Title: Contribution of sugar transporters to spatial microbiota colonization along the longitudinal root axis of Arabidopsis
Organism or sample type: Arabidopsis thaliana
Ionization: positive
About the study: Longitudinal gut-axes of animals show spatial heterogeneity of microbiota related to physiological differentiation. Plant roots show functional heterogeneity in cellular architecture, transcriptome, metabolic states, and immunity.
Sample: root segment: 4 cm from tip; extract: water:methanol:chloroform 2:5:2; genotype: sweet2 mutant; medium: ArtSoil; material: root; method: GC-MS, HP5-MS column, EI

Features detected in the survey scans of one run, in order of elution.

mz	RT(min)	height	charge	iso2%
88.0	7.93	2.8e3	-	-
195.0	7.93	2.2e3	1	-
109.0	7.93	2.0e3	-	-
200.0	7.93	1.9e3	-	-
232.0	7.93	1.8e3	-	-
118.0	7.93	5.6e3	-	-
143.0	7.93	4.9e3	-	-
61.0	7.93	2.5e3	-	-
198.0	7.93	2.3e3	-	-
119.0	7.93	1.8e3	-	-
83.0	7.93	4.2e3	-	-
215.1	7.94	1.0e4	1	9
132.0	7.94	6.8e3	-	-
145.0	7.94	1.8e3	-	-
159.0	7.94	1.2e3	-	-
173.0	7.94	1.4e3	-	-
265.0	7.96	3.7e3	1	29
208.0	7.96	1.2e3	-	-
369.1	7.97	1.1e4	1	26
248.9	7.97	2.1e3	-	-
156.0	7.98	7.3e3	1	-
70.1	7.99	1.0e4	-	-
141.1	7.99	6.9e3	-	-
112.1	7.99	3.4e3	-	-
125.1	7.99	2.1e3	-	-
155.1	7.99	1.4e3	-	-
99.1	7.99	6.5e3	-	-
140.1	7.99	4.4e3	-	-
113.1	7.99	3.0e3	-	-
84.0	7.99	2.9e3	-	-
142.1	7.99	1.5e3	-	-
86.1	7.99	3.5e3	-	-
100.0	7.99	4.6e3	-	-
219.1	8.00	4.6e3	-	-
220.0	8.00	1.5e3	-	-
246.1	8.00	1.4e3	-	-
101.0	8.00	1.4e3	-	-
139.0	8.04	1.7e3	-	-
87.0	8.04	2.6e3	-	-
128.0	8.04	2.4e3	-	-
82.0	8.05	1.5e3	-	-
65.0	8.05	1.3e3	-	-
105.1	8.05	9.7e3	-	-
86.0	8.05	3.1e3	-	-
179.0	8.07	1.3e3	-	-
169.0	8.08	9.9e3	1	-
227.1	8.09	4.2e3	1	11
217.0	8.09	2.4e3	1	-
212.0	8.09	1.4e3	1	-
211.0	8.10	2.6e3	-	-
254.9	8.11	1.2e3	-	-
159.1	8.11	2.2e3	-	-
111.0	8.13	1.4e3	-	-
68.0	8.15	1.2e3	-	-
180.0	8.15	5.6e3	1	-
379.1	8.15	3.9e3	1	-
322.0	8.15	2.1e3	1	-
82.0	8.15	1.6e3	-	-
224.0	8.15	1.3e3	-	-
191.0	8.16	9.1e3	1	-
133.0	8.16	7.6e3	-	-
87.0	8.16	3.1e3	-	-
285.0	8.16	2.8e3	1	-
177.0	8.16	1.8e3	-	-
117.0	8.17	6.4e3	-	-
250.9	8.17	4.4e3	1	23
100.0	8.17	3.3e3	-	-
192.9	8.17	3.3e3	1	11
205.0	8.17	3.2e3	-	-
353.1	8.17	2.8e3	1	27
204.1	8.17	1.8e3	-	-
279.0	8.17	1.8e3	-	-
221.0	8.17	1.7e3	-	-
178.9	8.17	1.5e3	-	-
114.0	8.17	1.5e3	-	-
99.0	8.17	7.4e3	-	-
186.0	8.17	2.2e3	-	-
204.0	8.17	1.8e3	-	-
157.0	8.17	1.6e3	-	-
135.0	8.18	4.7e3	-	-
174.1	8.19	8.4e3	-	-
209.0	8.21	2.0e3	-	-
181.0	8.22	1.4e3	-	-
221.0	8.22	1.7e3	-	-
98.1	8.23	3.7e3	-	-
157.0	8.24	1.2e3	-	-
213.0	8.24	1.2e3	-	-
144.0	8.25	1.3e3	-	-
248.0	8.26	2.7e3	1	16
88.0	8.28	3.5e3	-	-
106.0	8.28	9.1e3	-	-
101.0	8.28	7.5e3	-	-
145.1	8.28	4.0e3	-	-
61.0	8.28	2.2e3	-	-
102.0	8.28	1.7e3	-	-
235.0	8.28	1.6e3	-	-
152.0	8.28	1.3e3	-	-
89.0	8.28	4.4e3	-	-
95.0	8.28	2.9e3	-	-
205.1	8.28	2.7e3	1	-
